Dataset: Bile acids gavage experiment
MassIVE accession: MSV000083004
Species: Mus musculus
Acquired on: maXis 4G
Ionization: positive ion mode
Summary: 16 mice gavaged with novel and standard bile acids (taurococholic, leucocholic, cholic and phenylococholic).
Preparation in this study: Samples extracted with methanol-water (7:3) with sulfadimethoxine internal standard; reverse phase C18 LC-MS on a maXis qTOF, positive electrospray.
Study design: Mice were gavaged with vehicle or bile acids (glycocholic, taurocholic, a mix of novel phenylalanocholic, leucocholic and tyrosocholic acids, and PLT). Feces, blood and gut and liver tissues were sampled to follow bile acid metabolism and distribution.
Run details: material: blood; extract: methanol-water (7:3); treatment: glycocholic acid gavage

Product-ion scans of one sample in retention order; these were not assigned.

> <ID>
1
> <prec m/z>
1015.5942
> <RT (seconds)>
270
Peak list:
462.268 18
463.272 7
464.281 100
465.285 25
466.277 6
480.277 89
481.279 21
482.291 24
483.297 7
496.271 20
497.269 6
498.288 24
499.296 8
500.298 9
516.297 12
997.592 5

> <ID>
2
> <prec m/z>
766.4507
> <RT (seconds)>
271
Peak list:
126.025 5
162.134 5
164.138 5
209.121 6
215.137 5
260.099 5
338.254 6
454.255 6
462.264 31
464.277 46
465.284 13
466.268 7
479.274 7
480.277 100
481.271 17
482.276 20
483.275 5
484.292 5
488.247 5
497.272 7
498.294 26
500.273 7
500.296 9
516.301 15

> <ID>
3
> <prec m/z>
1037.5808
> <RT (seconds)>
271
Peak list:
126.022 11
175.145 9
338.266 13
462.266 31
463.263 11
464.287 27
465.284 14
478.260 11
480.277 100
481.213 7
481.277 74
482.282 54
483.282 24
486.276 8
494.262 7
496.272 17
497.276 8
498.286 61
499.280 22
500.298 20
502.255 9
514.284 15
515.276 7
516.294 17
517.326 7
518.261 12
520.268 10
522.285 39
523.208 8
523.288 34
524.286 11
536.266 16
537.266 17
538.274 95
539.272 42
540.281 16

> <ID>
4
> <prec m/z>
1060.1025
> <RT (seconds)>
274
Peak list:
462.262 33
464.270 9
466.273 8
480.282 51
481.279 11
496.276 6
498.291 46
499.293 26
500.289 10
501.294 7
514.280 9
515.309 6
516.299 100
517.297 21
518.308 14
533.326 69
534.328 27
535.329 8
536.301 6
538.284 18
539.276 19
616.235 6
1029.569 15
1030.574 7
1031.584 62
1032.597 42
1033.606 29
1034.613 8
1044.123 7
1048.624 12
1049.619 6
1051.541 12
1052.567 7
1053.573 25
1054.583 11
1055.590 18

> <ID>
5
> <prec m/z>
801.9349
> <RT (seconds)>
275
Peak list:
255.159 5
337.244 6
338.254 7
462.212 5
462.266 100
463.270 28
464.271 16
480.275 53
481.282 22
482.272 6
483.247 6
498.281 68
499.290 18
500.289 16
501.302 5
516.301 56
517.301 19
533.329 15
534.341 6
536.192 5
536.245 4
538.273 15
539.288 8
551.212 10
552.203 6
553.190 5

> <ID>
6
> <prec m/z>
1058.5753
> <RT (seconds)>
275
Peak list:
357.058 7
462.269 33
463.276 7
480.276 17
481.278 7
482.302 8
498.197 6
498.285 66
499.296 17
500.287 12
516.212 6
516.294 100
517.302 31
518.301 24
531.311 8
533.326 90
534.335 27
535.328 15
536.328 8
538.278 31
539.288 27
540.286 10
1015.606 7
1017.598 7
1031.594 81
1032.588 46
1033.597 35
1034.614 11
1048.619 6
1049.601 6
1050.547 8
1050.978 9
1053.577 27
1054.585 37
1055.567 28
1056.577 16

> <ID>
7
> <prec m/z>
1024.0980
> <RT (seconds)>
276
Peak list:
462.266 19
463.269 8
464.280 5
480.273 43
481.279 16
482.277 6
496.271 6
498.287 76
499.290 26
500.292 10
514.290 5
516.297 100
517.300 29
518.304 9
519.314 5
533.335 4
1013.577 5
1015.593 37
1016.597 25
1017.597 14

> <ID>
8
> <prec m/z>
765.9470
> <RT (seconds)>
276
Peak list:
337.251 8
462.264 100
463.268 31
464.274 16
480.275 69
481.276 29
482.279 8
498.286 65
499.290 23
500.293 4
516.296 40
517.296 14

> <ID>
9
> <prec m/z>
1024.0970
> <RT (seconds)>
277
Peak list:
462.263 17
463.265 14
464.271 9
480.279 42
481.273 14
482.282 6
494.179 5
498.241 10
498.288 100
499.291 23
500.291 6
516.250 17
516.298 87
517.298 25
518.293 16
519.313 6
533.307 6
997.588 5
1013.570 5
1014.589 5
1015.589 31
1016.028 5
1016.603 53
1017.562 6
1017.601 9
1018.620 8

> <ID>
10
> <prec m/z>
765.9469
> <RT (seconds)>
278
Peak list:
320.245 4
337.249 11
462.265 100
463.269 39
464.280 21
465.268 8
466.274 6
480.275 60
481.277 19
482.282 10
483.290 4
498.285 62
499.295 16
500.275 6
500.301 6
516.296 40
517.302 12

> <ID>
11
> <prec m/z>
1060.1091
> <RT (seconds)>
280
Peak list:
462.264 22
463.270 6
480.277 27
481.280 13
498.286 55
499.294 10
500.300 8
516.300 100
517.305 23
518.304 18
519.320 4
533.326 65
534.331 22
535.322 5
538.277 13
539.289 8
540.281 10
1013.599 5
1031.592 70
1032.595 34
1032.686 7
1033.595 17
1034.569 4
1034.620 8
1048.640 5
1053.578 28
1054.580 18
1055.576 16
1056.584 8
1057.563 4

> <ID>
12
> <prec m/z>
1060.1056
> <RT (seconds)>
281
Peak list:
462.263 28
463.267 8
478.256 5
480.275 57
481.280 6
482.283 5
483.277 5
498.283 71
499.289 14
500.302 6
516.298 94
517.303 37
518.292 7
532.311 5
533.321 100
534.323 25
535.339 5
536.349 5
538.281 16
539.280 11
540.292 5
578.333 4
814.343 4
1031.594 97
1032.599 58
1033.589 24
1034.612 9
1035.606 5
1048.629 10
1049.618 5
1051.559 6
1053.482 5
1053.576 62
1054.590 18
1055.572 15
1056.562 6

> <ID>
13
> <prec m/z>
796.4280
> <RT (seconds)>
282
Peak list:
209.063 4
337.250 16
413.264 8
462.214 4
462.267 80
463.268 28
464.274 6
480.200 4
480.276 51
481.282 13
482.266 6
498.282 53
499.288 22
500.303 9
516.303 44
517.290 17
518.304 8
520.271 9
533.331 26
534.324 16
538.279 100
539.277 32
540.282 13
541.291 7
555.243 4
560.272 8

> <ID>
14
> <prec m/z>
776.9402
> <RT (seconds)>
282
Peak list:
337.250 13
338.256 5
462.265 100
463.269 35
464.267 10
480.276 73
481.279 25
482.280 6
498.287 64
499.293 25
500.285 9
516.297 33
517.299 14
538.278 6

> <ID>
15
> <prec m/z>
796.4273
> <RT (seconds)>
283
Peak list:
337.248 6
462.267 75
463.269 13
464.261 5
464.287 6
480.281 42
481.280 14
482.271 6
498.285 56
499.291 18
500.284 9
516.296 35
517.304 10
518.308 5
519.305 5
533.329 17
534.312 5
538.280 100
539.275 20
540.275 10
541.277 5
551.198 6
560.261 4

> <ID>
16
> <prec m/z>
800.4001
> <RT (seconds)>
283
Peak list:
283.185 5
337.256 4
462.264 85
463.263 43
464.270 10
480.272 64
481.276 17
482.279 9
487.262 6
496.274 5
498.285 100
499.219 7
499.289 29
501.285 5
516.295 83
517.298 27
518.280 5
518.314 7
519.179 5
521.295 5
533.323 32
534.331 17
535.324 6
536.318 6
538.272 48
539.285 12
540.283 8
542.290 6
551.202 10
560.242 5
567.314 5

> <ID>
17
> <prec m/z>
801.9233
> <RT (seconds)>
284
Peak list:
337.247 9
338.266 8
460.255 4
462.268 100
463.275 24
465.274 5
480.219 4
480.274 56
481.284 17
482.276 10
498.287 62
499.291 19
500.279 8
501.299 5
516.293 75
517.305 19
518.297 7
519.308 6
533.270 4
533.326 33
534.330 11
536.270 4
538.277 26
539.288 11
540.261 5
540.304 5
551.200 5
552.212 7
560.231 4
578.328 4

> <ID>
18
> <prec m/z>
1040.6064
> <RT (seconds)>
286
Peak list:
462.266 15
463.264 8
464.289 6
480.275 21
481.274 9
482.277 6
496.272 6
498.289 26
499.289 5
500.241 9
500.293 4
505.201 10
516.295 67
517.297 25
518.297 7
524.318 6
533.331 31
534.325 13
535.339 5
538.282 32
539.289 24
540.282 5
554.248 5
1013.562 5
1015.595 7
1016.604 5
1031.594 100
1032.596 60
1033.597 22
1034.581 9
1034.621 8
1035.617 7
1037.584 8

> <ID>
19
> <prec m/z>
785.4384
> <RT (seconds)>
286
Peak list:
101.074 4
187.123 7
413.294 5
462.270 69
463.273 28
464.272 11
480.275 50
481.295 10
482.275 14
498.290 46
499.302 14
500.291 11
516.300 47
517.303 11
520.261 7
521.258 7
533.313 9
534.310 6
538.281 100
539.279 27
540.276 10
541.281 4

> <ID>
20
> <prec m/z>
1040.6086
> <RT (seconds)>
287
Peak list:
307.180 6
462.267 25
463.269 12
464.262 6
480.276 16
481.280 14
482.273 8
483.284 5
498.286 40
499.286 21
499.327 9
500.243 14
500.300 6
501.251 6
502.288 6
516.298 77
517.298 23
518.294 15
519.311 7
524.312 8
526.332 6
533.322 51
534.334 19
535.333 9
538.276 40
539.282 26
1015.593 6
1016.594 7
1017.588 6
1031.452 6
1031.594 100
1032.594 62
1033.597 41
1034.593 21
1035.600 5
1036.601 9

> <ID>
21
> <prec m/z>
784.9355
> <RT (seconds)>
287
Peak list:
186.108 4
337.248 16
462.266 74
463.269 19
465.269 5
480.270 34
481.277 15
482.294 8
483.308 5
498.287 39
499.282 12
502.279 5
516.296 37
517.303 9
518.296 4
520.273 13
521.268 7
533.327 7
534.317 4
536.269 7
538.280 100
539.287 25
540.293 5
560.252 5

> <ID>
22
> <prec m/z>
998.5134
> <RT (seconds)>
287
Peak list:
337.252 6
462.268 100
463.265 41
464.277 12
480.276 54
481.287 19
482.267 6
498.285 51
499.283 10
516.296 16
517.302 9
538.302 4

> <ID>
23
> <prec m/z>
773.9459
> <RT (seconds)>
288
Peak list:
337.250 7
462.265 100
463.267 25
464.272 7
480.275 69
481.278 21
482.280 8
498.285 67
499.287 24
500.288 5
516.296 35
517.301 10
518.296 7

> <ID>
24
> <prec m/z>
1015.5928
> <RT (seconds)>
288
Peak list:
337.252 7
462.264 100
463.265 31
464.278 16
465.279 5
480.278 81
481.282 22
482.285 10
498.287 73
499.289 13
500.295 12
516.298 41
517.301 13
518.300 5
533.319 6

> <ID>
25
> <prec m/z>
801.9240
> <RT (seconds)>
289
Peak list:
243.209 6
250.116 6
319.240 9
337.260 10
338.226 6
389.185 11
395.227 6
462.266 100
463.272 28
464.258 10
480.198 7
480.277 73
481.282 36
482.293 8
498.289 73
499.297 6
500.296 13
516.295 88
517.300 31
518.289 5
520.291 5
533.182 14
533.320 41
534.326 18
538.280 23
539.283 27
540.276 8
551.193 7
554.249 8
560.268 11
570.233 9
783.426 6

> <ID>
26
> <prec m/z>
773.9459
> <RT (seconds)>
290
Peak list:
337.251 10
462.267 100
463.266 25
464.270 9
480.276 67
481.282 21
482.280 6
498.287 69
499.290 18
500.284 8
516.298 34
517.301 9
538.279 5

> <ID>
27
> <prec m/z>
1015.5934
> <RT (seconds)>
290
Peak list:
337.249 16
462.267 100
463.266 31
464.273 24
480.276 85
481.279 26
482.282 7
483.308 4
498.285 88
499.286 25
500.291 10
516.299 47
517.295 13
518.290 4
997.570 6

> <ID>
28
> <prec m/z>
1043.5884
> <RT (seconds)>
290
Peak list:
462.266 15
480.277 52
481.277 11
482.269 5
498.287 46
499.299 13
500.290 6
501.293 4
504.228 4
516.298 61
517.309 18
526.320 17
527.336 4
533.325 57
534.322 7
535.323 9
538.283 20
539.287 5
540.276 6
1013.598 5
1016.614 5
1031.590 100
1031.711 5
1032.608 50
1033.590 31
1034.609 5
1041.863 6

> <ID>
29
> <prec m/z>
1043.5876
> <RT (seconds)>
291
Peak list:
337.248 8
450.322 5
462.253 17
463.262 7
464.291 7
465.234 4
480.271 43
482.285 7
483.226 5
496.275 6
498.284 47
499.289 13
500.256 5
500.290 13
516.300 73
517.250 5
517.309 29
518.297 7
519.300 5
526.319 5
533.271 5
533.324 48
534.334 12
538.284 37
539.277 24
540.291 9
1001.550 4
1013.583 5
1015.610 7
1031.410 5
1031.593 100
1032.590 50
1033.619 28
1033.682 7
1034.555 9
1034.616 6

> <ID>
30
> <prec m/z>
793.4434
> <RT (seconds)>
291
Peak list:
103.058 6
110.076 6
337.251 9
338.251 6
462.264 60
463.269 29
464.280 29
465.280 7
480.278 56
481.282 27
482.288 11
498.284 61
499.281 8
501.259 6
504.277 11
516.294 64
517.295 17
520.287 8
533.322 44
534.342 12
538.279 100
539.287 24
540.278 6
541.329 6
554.238 6
618.216 6

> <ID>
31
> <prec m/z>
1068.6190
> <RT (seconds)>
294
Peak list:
216.179 5
286.295 6
337.250 11
462.261 37
463.268 20
480.273 35
481.294 5
483.290 7
493.299 5
498.291 65
499.290 22
500.290 16
504.285 5
516.298 100
517.299 20
518.287 10
533.318 52
534.329 24
537.332 5
538.277 38
539.287 12
577.371 5
1031.590 30
1032.596 20
1033.524 6
1033.591 14
1037.561 7
1048.628 6
1051.001 5
1051.521 11
1052.532 13
1053.572 42
1054.580 30
1055.553 5
1055.598 10
1056.580 11

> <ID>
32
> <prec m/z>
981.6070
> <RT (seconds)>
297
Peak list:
337.252 15
338.255 7
412.282 73
413.284 23
430.293 95
431.296 25
432.301 7
448.304 59
449.309 11
462.265 70
463.270 18
464.269 7
466.314 100
467.319 21
468.326 5
480.275 52
481.281 13
482.268 5
498.286 55
499.289 15
500.287 5
516.300 15
517.298 5
981.608 12

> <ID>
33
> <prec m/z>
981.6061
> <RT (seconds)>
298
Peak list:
129.103 6
136.074 5
337.255 20
338.265 5
339.245 5
371.174 5
412.280 50
413.282 23
420.214 6
430.292 100
431.291 30
448.307 36
449.306 11
462.201 5
462.266 100
463.268 13
464.262 5
465.285 4
466.317 46
467.317 19
468.329 6
480.280 53
481.274 7
482.277 7
488.293 6
498.287 57
499.286 16
500.293 6
516.299 22
517.311 9
554.254 5
560.273 8
572.198 6
830.365 4
944.013 5
981.607 7

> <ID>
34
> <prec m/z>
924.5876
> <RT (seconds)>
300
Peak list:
462.266 23
463.269 6
480.280 14
481.278 5
498.278 6
516.294 6
922.011 100
923.016 24

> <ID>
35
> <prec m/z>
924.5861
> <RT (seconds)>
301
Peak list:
120.078 4
159.090 6
462.265 20
463.267 9
480.275 14
481.285 7
498.288 15
499.290 5
516.298 11
922.011 100
923.018 22

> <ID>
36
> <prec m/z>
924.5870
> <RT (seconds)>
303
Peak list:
337.248 7
462.263 76
463.266 21
464.268 6
480.275 51
481.274 16
482.275 7
498.288 45
499.287 15
516.297 23
517.295 8
922.012 100
923.012 25

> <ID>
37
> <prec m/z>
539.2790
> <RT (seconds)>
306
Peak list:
148.003 100
149.007 5
150.003 6
213.158 5
337.248 12
359.230 6
376.156 4
377.246 4
395.251 29
396.254 17
413.230 6
413.267 42
414.262 9
465.260 5
466.229 5
484.245 32
485.256 14
486.251 7
487.253 4
496.356 8
502.262 12
503.255 4
520.269 12
521.274 6
537.238 4

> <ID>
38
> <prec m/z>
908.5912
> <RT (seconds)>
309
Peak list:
462.264 5
464.281 100
465.283 28
466.281 10
480.276 4
482.290 20
483.295 6
500.303 7

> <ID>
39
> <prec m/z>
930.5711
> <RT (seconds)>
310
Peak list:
126.022 4
129.064 6
129.100 6
227.144 7
236.061 4
339.268 5
340.263 4
382.701 5
463.262 6
464.277 28
465.285 9
466.282 5
482.297 8
483.295 6
486.266 6
487.260 12
504.273 26
505.275 5
518.326 5
520.272 11
522.285 100
523.289 21
524.279 11
538.282 4

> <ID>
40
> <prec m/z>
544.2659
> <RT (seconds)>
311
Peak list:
105.075 6
123.083 9
126.023 7
147.118 5
148.003 8
184.075 7
194.083 5
215.174 11
241.156 5
295.248 6
320.983 6
352.293 6
445.201 6
462.287 6
471.086 6
517.190 5
526.260 5
542.233 9
542.263 14
544.262 100
